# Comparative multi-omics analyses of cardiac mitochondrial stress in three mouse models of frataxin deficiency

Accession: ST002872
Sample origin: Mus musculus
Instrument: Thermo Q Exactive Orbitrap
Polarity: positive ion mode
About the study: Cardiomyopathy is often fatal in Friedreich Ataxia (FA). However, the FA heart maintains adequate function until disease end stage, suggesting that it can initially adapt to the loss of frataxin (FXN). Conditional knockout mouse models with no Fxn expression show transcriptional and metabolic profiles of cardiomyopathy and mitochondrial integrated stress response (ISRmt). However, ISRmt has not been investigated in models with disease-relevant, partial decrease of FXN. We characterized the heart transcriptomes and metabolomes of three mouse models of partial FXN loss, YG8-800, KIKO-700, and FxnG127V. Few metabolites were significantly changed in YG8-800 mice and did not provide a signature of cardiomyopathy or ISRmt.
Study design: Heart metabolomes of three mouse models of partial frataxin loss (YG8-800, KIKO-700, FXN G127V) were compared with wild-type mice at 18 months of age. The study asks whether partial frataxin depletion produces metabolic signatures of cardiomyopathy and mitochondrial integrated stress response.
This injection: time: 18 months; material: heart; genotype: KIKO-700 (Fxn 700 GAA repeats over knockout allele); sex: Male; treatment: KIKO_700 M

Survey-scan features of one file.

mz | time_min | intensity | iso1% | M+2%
136.022 | 5.49 | 4.4e4 | - | -
401.984 | 5.49 | 4.0e4 | - | -
141.114 | 5.49 | 4.0e4 | - | -
389.058 | 5.49 | 3.9e4 | - | -
393.297 | 5.49 | 3.8e4 | - | -
194.118 | 5.52 | 1.7e5 | - | -
326.207 | 5.52 | 1.1e5 | - | -
215.223 | 5.52 | 7.9e4 | - | -
280.091 | 5.52 | 7.2e4 | - | -
300.192 | 5.52 | 4.0e4 | - | -
140.069 | 5.52 | 3.6e4 | - | -
146.165 | 5.54 | 1.5e5 | - | -
279.094 | 5.54 | 1.4e5 | - | -
448.075 | 5.54 | 1.2e5 | - | -
117.139 | 5.54 | 1.1e5 | - | -
388.054 | 5.54 | 6.6e4 | - | -
196.097 | 5.54 | 5.1e4 | - | -
408.053 | 5.54 | 4.9e4 | - | -
182.191 | 5.54 | 4.3e4 | - | -
201.088 | 5.54 | 3.6e4 | - | -
106.046 | 5.54 | 3.6e4 | - | -
426.028 | 5.54 | 3.5e4 | - | -
214.144 | 5.54 | 3.3e4 | - | -
312.112 | 5.54 | 3.1e4 | - | -
435.073 | 5.54 | 3.1e4 | - | -
140.143 | 5.54 | 2.7e4 | - | -
274.090 | 5.56 | 2.0e5 | - | -
237.168 | 5.56 | 6.1e4 | - | -
165.926 | 5.56 | 4.5e4 | - | -
178.092 | 5.56 | 3.3e4 | - | -
298.162 | 5.56 | 2.7e4 | - | -
227.223 | 5.56 | 2.7e4 | - | -
432.055 | 5.56 | 2.6e4 | - | -
180.138 | 5.58 | 2.6e5 | 16 | -
290.196 | 5.58 | 2.3e5 | 16 | -
136.068 | 5.58 | 1.8e5 | - | -
275.110 | 5.58 | 1.1e5 | - | -
212.059 | 5.58 | 8.4e4 | - | -
136.069 | 5.58 | 7.9e4 | - | -
83.063 | 5.58 | 4.4e4 | - | -
192.945 | 5.58 | 4.4e4 | - | -
112.087 | 5.58 | 3.9e4 | - | -
200.165 | 5.58 | 3.8e4 | - | -
116.143 | 5.58 | 3.4e4 | - | -
134.071 | 5.58 | 3.3e4 | - | -
136.052 | 5.58 | 3.3e4 | - | -
106.086 | 5.58 | 3.2e4 | - | -
192.138 | 5.58 | 2.6e4 | - | -
176.140 | 5.60 | 1.4e5 | - | -
268.998 | 5.60 | 7.9e4 | - | -
257.113 | 5.60 | 6.6e4 | - | -
207.124 | 5.60 | 4.3e4 | - | -
224.165 | 5.60 | 3.9e4 | - | -
236.165 | 5.62 | 2.9e5 | - | -
136.058 | 5.62 | 1.3e5 | - | -
270.155 | 5.62 | 6.7e4 | - | -
186.996 | 5.62 | 6.5e4 | - | -
158.044 | 5.62 | 5.6e4 | - | -
253.129 | 5.62 | 5.2e4 | - | -
298.186 | 5.62 | 5.2e4 | - | -
381.163 | 5.62 | 4.1e4 | - | -
259.190 | 5.62 | 2.9e4 | - | -
220.064 | 5.64 | 3.3e4 | - | -
128.954 | 5.66 | 1.6e5 | - | -
252.108 | 5.66 | 3.6e4 | - | -
162.076 | 5.66 | 3.2e4 | - | -
113.071 | 5.68 | 6.8e4 | - | -
249.121 | 5.68 | 4.8e4 | - | -
206.103 | 5.68 | 4.2e4 | - | -
114.062 | 5.70 | 1.5e5 | - | -
114.055 | 5.73 | 5.3e4 | - | -
329.007 | 5.73 | 4.1e4 | - | -
204.123 | 5.73 | 3.9e4 | - | -
188.092 | 5.73 | 2.8e4 | - | -
163.087 | 5.73 | 2.4e4 | - | -
150.078 | 5.75 | 2.8e4 | - | -
153.139 | 5.75 | 2.7e4 | - | -
115.063 | 5.77 | 3.5e5 | 5 | -
249.107 | 5.77 | 2.1e5 | 11 | -
152.022 | 5.77 | 1.8e5 | - | -
177.075 | 5.77 | 1.7e5 | - | -
126.066 | 5.77 | 8.2e4 | - | -
274.165 | 5.77 | 7.8e4 | - | -
271.093 | 5.77 | 7.4e4 | - | -
228.122 | 5.77 | 7.2e4 | - | -
198.011 | 5.77 | 4.9e4 | - | -
89.071 | 5.77 | 3.9e4 | - | -
74.071 | 5.77 | 3.3e4 | - | -
240.028 | 5.77 | 2.9e4 | - | -
294.038 | 5.77 | 2.5e4 | - | -
157.109 | 5.77 | 2.4e4 | - | -
123.079 | 5.79 | 6.4e4 | - | -
72.081 | 5.79 | 4.3e4 | - | -
140.034 | 5.79 | 3.9e4 | - | -
130.123 | 5.79 | 3.5e4 | - | -
158.030 | 5.79 | 3.2e4 | - | -
155.093 | 5.79 | 2.6e4 | - | -
123.092 | 5.79 | 2.5e4 | - | -
140.070 | 5.79 | 2.5e4 | - | -
173.092 | 5.79 | 2.4e4 | - | -
196.064 | 5.81 | 2.2e5 | - | -
262.982 | 5.81 | 9.4e4 | - | -
209.052 | 5.81 | 4.3e4 | - | -
218.046 | 5.81 | 3.5e4 | - | -
293.075 | 5.81 | 3.1e4 | - | -
253.061 | 5.83 | 6.4e4 | - | -
237.083 | 5.83 | 2.9e4 | - | -
221.026 | 5.83 | 2.8e4 | - | -
202.108 | 5.83 | 2.4e4 | - | -
192.102 | 5.86 | 2.1e5 | - | -
247.004 | 5.86 | 8.6e4 | - | -
86.071 | 5.86 | 5.6e4 | - | -
114.074 | 5.86 | 3.7e4 | - | -
166.073 | 5.86 | 3.6e4 | - | -
220.971 | 5.86 | 3.3e4 | - | -
685.204 | 5.86 | 2.6e4 | - | -
175.144 | 5.88 | 1.6e5 | - | -
206.028 | 5.88 | 1.0e5 | - | -
189.066 | 5.88 | 2.4e4 | - | -
225.030 | 5.90 | 1.3e5 | - | -
167.082 | 5.90 | 4.9e4 | - | -
134.081 | 5.90 | 4.4e4 | - | -
161.071 | 5.90 | 3.5e4 | - | -
180.066 | 5.90 | 3.1e4 | - | -
304.008 | 5.90 | 3.1e4 | - | -
146.981 | 5.90 | 3.0e4 | - | -
235.129 | 5.90 | 3.0e4 | - | -
297.007 | 5.90 | 3.0e4 | - | -
197.009 | 5.90 | 2.9e4 | - | -
242.053 | 5.90 | 2.7e4 | - | -
760.220 | 5.90 | 2.5e4 | - | -
156.102 | 5.90 | 2.5e4 | - | -
281.030 | 5.90 | 2.4e4 | - | -
146.060 | 5.90 | 2.4e4 | - | -
322.006 | 5.90 | 2.3e4 | - | -
180.978 | 5.92 | 3.7e4 | - | -
238.987 | 5.92 | 3.5e4 | - | -
223.009 | 5.92 | 2.5e4 | - | -
179.995 | 5.94 | 3.9e4 | - | -
182.081 | 5.94 | 2.8e4 | - | -
342.239 | 5.94 | 2.5e4 | - | -
126.022 | 5.96 | 6.5e4 | - | -
208.097 | 5.96 | 5.6e4 | - | -
233.197 | 5.96 | 2.6e4 | - | -
172.097 | 5.99 | 4.5e4 | - | -
146.111 | 5.99 | 4.4e4 | - | -
435.270 | 5.99 | 2.9e4 | - | -
194.998 | 5.99 | 2.7e4 | - | -
219.137 | 6.01 | 2.4e5 | - | -
159.065 | 6.01 | 1.6e5 | - | -
144.102 | 6.01 | 1.3e5 | - | -
85.028 | 6.01 | 1.0e5 | - | -
170.097 | 6.01 | 4.8e4 | - | -
181.015 | 6.01 | 4.7e4 | - | -
270.170 | 6.01 | 4.7e4 | - | -
207.018 | 6.01 | 4.5e4 | - | -
212.075 | 6.01 | 4.2e4 | - | -
256.095 | 6.01 | 3.9e4 | - | -
119.061 | 6.01 | 3.7e4 | - | -
374.019 | 6.01 | 3.6e4 | - | -
195.088 | 6.01 | 3.2e4 | - | -
393.297 | 6.01 | 3.0e4 | - | -
151.050 | 6.01 | 2.9e4 | - | -
357.133 | 6.01 | 2.8e4 | - | -
143.082 | 6.03 | 6.9e4 | - | -
447.030 | 6.03 | 3.7e4 | - | -
152.057 | 6.03 | 3.7e4 | - | -
130.061 | 6.03 | 3.1e4 | - | -
165.066 | 6.03 | 2.9e4 | - | -
311.023 | 6.03 | 2.9e4 | - | -
609.096 | 6.03 | 2.9e4 | - | -
323.040 | 6.03 | 2.8e4 | - | -
384.072 | 6.05 | 2.6e5 | 17 | -
406.054 | 6.05 | 5.7e4 | - | -
612.071 | 6.05 | 5.2e4 | - | -
218.159 | 6.05 | 5.1e4 | - | -
390.076 | 6.05 | 4.7e4 | - | -
555.093 | 6.05 | 4.3e4 | - | -
115.050 | 6.05 | 4.1e4 | - | -
172.170 | 6.05 | 4.1e4 | - | -
425.048 | 6.05 | 3.6e4 | - | -
145.097 | 6.05 | 3.6e4 | - | -
214.984 | 6.05 | 3.0e4 | - | -
371.069 | 6.05 | 2.9e4 | - | -
441.063 | 6.05 | 2.9e4 | - | -
179.054 | 6.05 | 2.6e4 | - | -
167.055 | 6.05 | 2.5e4 | - | -
181.020 | 6.05 | 2.4e4 | - | -
289.041 | 6.07 | 2.4e5 | 10 | -
325.018 | 6.07 | 1.7e5 | - | -
180.100 | 6.07 | 6.6e4 | - | -
146.112 | 6.07 | 6.6e4 | - | -
275.075 | 6.07 | 5.7e4 | - | -
366.214 | 6.07 | 5.6e4 | - | -
83.058 | 6.07 | 4.8e4 | - | -
593.119 | 6.07 | 4.6e4 | - | -
204.995 | 6.07 | 3.9e4 | - | -
590.089 | 6.07 | 3.3e4 | - | -
188.035 | 6.07 | 2.9e4 | - | -
142.061 | 6.07 | 2.6e4 | - | -
206.992 | 6.07 | 2.5e4 | - | -
327.067 | 6.09 | 1.6e5 | 28 | -
368.094 | 6.09 | 1.3e5 | 32 | -
771.163 | 6.09 | 8.4e4 | - | -
117.102 | 6.09 | 7.7e4 | - | -
343.045 | 6.09 | 7.6e4 | 36 | -
587.115 | 6.09 | 6.9e4 | - | -
87.044 | 6.09 | 6.0e4 | - | -
248.064 | 6.09 | 5.2e4 | - | -
327.015 | 6.09 | 4.9e4 | - | -
184.003 | 6.09 | 4.1e4 | - | -
226.083 | 6.09 | 3.8e4 | - | -
793.139 | 6.09 | 3.8e4 | - | -
585.052 | 6.09 | 3.7e4 | - | -
135.055 | 6.09 | 3.5e4 | - | -
181.047 | 6.09 | 3.1e4 | - | -
250.051 | 6.09 | 2.9e4 | - | -
183.025 | 6.09 | 2.6e4 | - | -
220.118 | 6.09 | 2.3e4 | - | -
138.055 | 6.11 | 1.3e5 | - | -
316.187 | 6.11 | 6.7e4 | - | -
568.120 | 6.11 | 6.1e4 | - | -
113.035 | 6.11 | 5.5e4 | - | -
190.108 | 6.11 | 5.4e4 | - | -
571.137 | 6.11 | 5.1e4 | - | -
267.059 | 6.11 | 4.7e4 | - | -
199.108 | 6.11 | 4.3e4 | - | -
360.027 | 6.11 | 3.8e4 | - | -
181.097 | 6.11 | 3.2e4 | - | -
563.070 | 6.11 | 3.1e4 | - | -
347.000 | 6.11 | 2.9e4 | - | -
189.066 | 6.11 | 2.8e4 | - | -
140.002 | 6.13 | 2.6e5 | - | -
263.136 | 6.13 | 9.7e4 | - | -
242.152 | 6.13 | 5.0e4 | - | -
447.130 | 6.13 | 4.2e4 | - | -
446.287 | 6.15 | 9.4e4 | 28 | -
215.140 | 6.15 | 8.7e4 | - | -
387.046 | 6.15 | 7.1e4 | - | -
229.062 | 6.15 | 5.5e4 | - | -
357.213 | 6.15 | 4.5e4 | - | -
349.050 | 6.15 | 3.6e4 | - | -
108.068 | 6.15 | 3.0e4 | - | -
229.174 | 6.18 | 2.1e5 | - | -
175.045 | 6.18 | 1.5e5 | - | -
216.072 | 6.18 | 1.1e5 | - | -
374.265 | 6.18 | 1.0e5 | - | -
191.023 | 6.18 | 7.1e4 | - | -
386.265 | 6.18 | 6.4e4 | - | -
189.124 | 6.18 | 5.0e4 | - | -
229.199 | 6.18 | 4.7e4 | - | -
251.185 | 6.18 | 4.1e4 | - | -
156.139 | 6.18 | 4.0e4 | - | -
232.049 | 6.20 | 1.7e5 | - | -
469.303 | 6.20 | 1.4e5 | 26 | -
193.002 | 6.20 | 5.5e4 | - | -
292.163 | 6.20 | 5.2e4 | - | -
150.092 | 6.20 | 4.4e4 | - | -
163.050 | 6.20 | 3.7e4 | - | -
90.055 | 6.22 | 3.0e5 | - | -
267.111 | 6.22 | 1.9e5 | - | -
72.081 | 6.22 | 1.3e5 | - | -
95.024 | 6.22 | 1.1e5 | - | -
114.055 | 6.22 | 7.0e4 | - | -
239.019 | 6.22 | 5.6e4 | - | -
134.060 | 6.22 | 5.4e4 | - | -
240.066 | 6.22 | 4.3e4 | - | -
127.061 | 6.22 | 3.7e4 | - | -
348.070 | 6.22 | 3.7e4 | - | -
133.076 | 6.22 | 3.7e4 | - | -
197.028 | 6.22 | 3.2e4 | - | -
235.023 | 6.22 | 2.4e4 | - | -
182.104 | 6.24 | 1.1e5 | - | -
479.284 | 6.24 | 6.9e4 | - | -
304.176 | 6.24 | 6.4e4 | - | -
368.150 | 6.24 | 6.4e4 | - | -
207.081 | 6.24 | 6.2e4 | - | -
154.050 | 6.24 | 5.8e4 | - | -
352.172 | 6.24 | 4.7e4 | - | -
164.136 | 6.24 | 3.9e4 | - | -
229.133 | 6.26 | 1.4e5 | - | -
70.065 | 6.26 | 1.3e5 | - | -
311.084 | 6.26 | 7.0e4 | - | -
434.196 | 6.26 | 5.4e4 | - | -
339.018 | 6.26 | 5.1e4 | - | -
143.118 | 6.26 | 4.5e4 | - | -
137.040 | 6.28 | 2.3e5 | - | -
142.086 | 6.28 | 1.3e5 | - | -
229.247 | 6.28 | 7.9e4 | - | -
109.076 | 6.28 | 4.5e4 | - | -
137.041 | 6.32 | 2.6e5 | - | -
260.063 | 6.32 | 1.5e5 | - | -
235.014 | 6.32 | 1.2e5 | - | -
137.053 | 6.32 | 1.1e5 | - | -
177.000 | 6.32 | 8.4e4 | - | -
317.017 | 6.32 | 7.3e4 | - | -
160.062 | 6.32 | 6.5e4 | - | -
159.021 | 6.32 | 5.6e4 | - | -
83.063 | 6.32 | 4.1e4 | - | -
259.190 | 6.32 | 4.0e4 | - | -
685.203 | 6.32 | 2.8e4 | 48 | -
160.025 | 6.34 | 1.2e5 | - | -
222.037 | 6.34 | 8.0e4 | - | -
244.006 | 6.34 | 7.2e4 | - | -
317.048 | 6.34 | 6.3e4 | - | -
196.064 | 6.34 | 5.5e4 | - | -
277.044 | 6.34 | 5.1e4 | - | -
94.053 | 6.34 | 4.7e4 | - | -
353.025 | 6.34 | 3.6e4 | - | -
162.128 | 6.34 | 3.3e4 | - | -
292.973 | 6.34 | 3.0e4 | - | -
246.134 | 6.34 | 2.7e4 | - | -
103.131 | 6.34 | 2.7e4 | - | -
301.039 | 6.34 | 2.6e4 | - | -
279.069 | 6.36 | 2.1e5 | 18 | -
355.075 | 6.36 | 9.8e4 | 28 | -
119.035 | 6.36 | 7.5e4 | - | -
84.081 | 6.36 | 5.6e4 | - | -
286.176 | 6.36 | 4.9e4 | - | -
111.092 | 6.36 | 4.2e4 | - | -
759.222 | 6.36 | 3.6e4 | - | -
209.102 | 6.36 | 3.3e4 | - | -
151.050 | 6.36 | 2.9e4 | - | -
170.082 | 6.36 | 2.7e4 | - | -
371.053 | 6.39 | 2.0e5 | 23 | -
298.022 | 6.39 | 8.0e4 | - | -
393.034 | 6.39 | 5.0e4 | - | -
70.065 | 6.39 | 4.3e4 | - | -
240.109 | 6.39 | 3.9e4 | - | -
113.035 | 6.39 | 3.6e4 | - | -
174.076 | 6.39 | 3.4e4 | - | -
377.057 | 6.39 | 3.2e4 | - | -
320.042 | 6.39 | 3.1e4 | - | -
218.045 | 6.39 | 2.9e4 | - | -
114.070 | 6.39 | 2.9e4 | - | -
483.047 | 6.39 | 2.7e4 | - | -
127.123 | 6.39 | 2.7e4 | - | -
216.050 | 6.39 | 2.5e4 | - | -
114.128 | 6.39 | 2.4e4 | - | -
154.072 | 6.41 | 1.3e5 | - | -
224.038 | 6.41 | 9.0e4 | 25 | -
311.040 | 6.41 | 9.0e4 | - | -
137.059 | 6.41 | 6.2e4 | - | -
296.063 | 6.41 | 4.8e4 | - | -
192.106 | 6.41 | 4.3e4 | - | -
343.198 | 6.41 | 3.9e4 | - | -
201.052 | 6.41 | 3.9e4 | - | -
380.044 | 6.41 | 3.8e4 | - | -
396.009 | 6.41 | 3.7e4 | - | -
196.984 | 6.41 | 3.7e4 | - | -
156.102 | 6.41 | 3.0e4 | - | -
106.086 | 6.41 | 3.0e4 | - | -
217.105 | 6.41 | 2.5e4 | - | -
195.099 | 6.43 | 2.4e5 | - | -
374.027 | 6.43 | 1.1e5 | - | -
210.149 | 6.43 | 5.7e4 | - | -
166.123 | 6.43 | 5.2e4 | - | -
282.043 | 6.43 | 4.0e4 | - | -
231.084 | 6.43 | 4.0e4 | - | -
248.164 | 6.43 | 3.5e4 | - | -
168.123 | 6.43 | 3.3e4 | - | -
143.030 | 6.43 | 3.0e4 | - | -
262.060 | 6.43 | 2.8e4 | - | -
227.223 | 6.43 | 2.7e4 | - | -
339.030 | 6.43 | 2.5e4 | - | -
147.092 | 6.43 | 2.5e4 | - | -
255.024 | 6.43 | 2.5e4 | - | -
102.066 | 6.45 | 2.9e5 | - | -
271.002 | 6.45 | 6.1e4 | - | -
202.992 | 6.45 | 4.8e4 | - | -
176.533 | 6.45 | 4.0e4 | - | -
159.043 | 6.45 | 3.9e4 | - | -
157.109 | 6.45 | 3.8e4 | - | -
112.087 | 6.45 | 3.1e4 | - | -
199.144 | 6.45 | 3.0e4 | - | -
153.139 | 6.45 | 2.8e4 | - | -
126.022 | 6.47 | 1.3e5 | - | -
279.015 | 6.47 | 8.3e4 | - | -
185.057 | 6.47 | 5.4e4 | - | -
165.062 | 6.47 | 4.4e4 | - | -
226.084 | 6.47 | 4.3e4 | - | -
162.113 | 6.47 | 3.5e4 | - | -
250.104 | 6.47 | 3.0e4 | - | -
139.098 | 6.49 | 7.0e4 | - | -
238.020 | 6.49 | 4.3e4 | - | -
246.087 | 6.49 | 4.1e4 | - | -
147.113 | 6.49 | 3.0e4 | - | -
204.027 | 6.49 | 2.4e4 | - | -
190.123 | 6.49 | 2.4e4 | - | -
121.072 | 6.51 | 4.2e4 | - | -
74.071 | 6.51 | 3.9e4 | - | -
219.040 | 6.54 | 2.3e5 | - | -
111.537 | 6.54 | 4.3e4 | - | -
116.143 | 6.54 | 2.9e4 | - | -
189.062 | 6.54 | 2.8e4 | - | -
164.107 | 6.54 | 2.6e4 | - | -
260.067 | 6.56 | 1.2e5 | - | -
236.022 | 6.56 | 1.1e5 | - | -
121.040 | 6.56 | 8.6e4 | - | -
159.008 | 6.56 | 6.3e4 | - | -
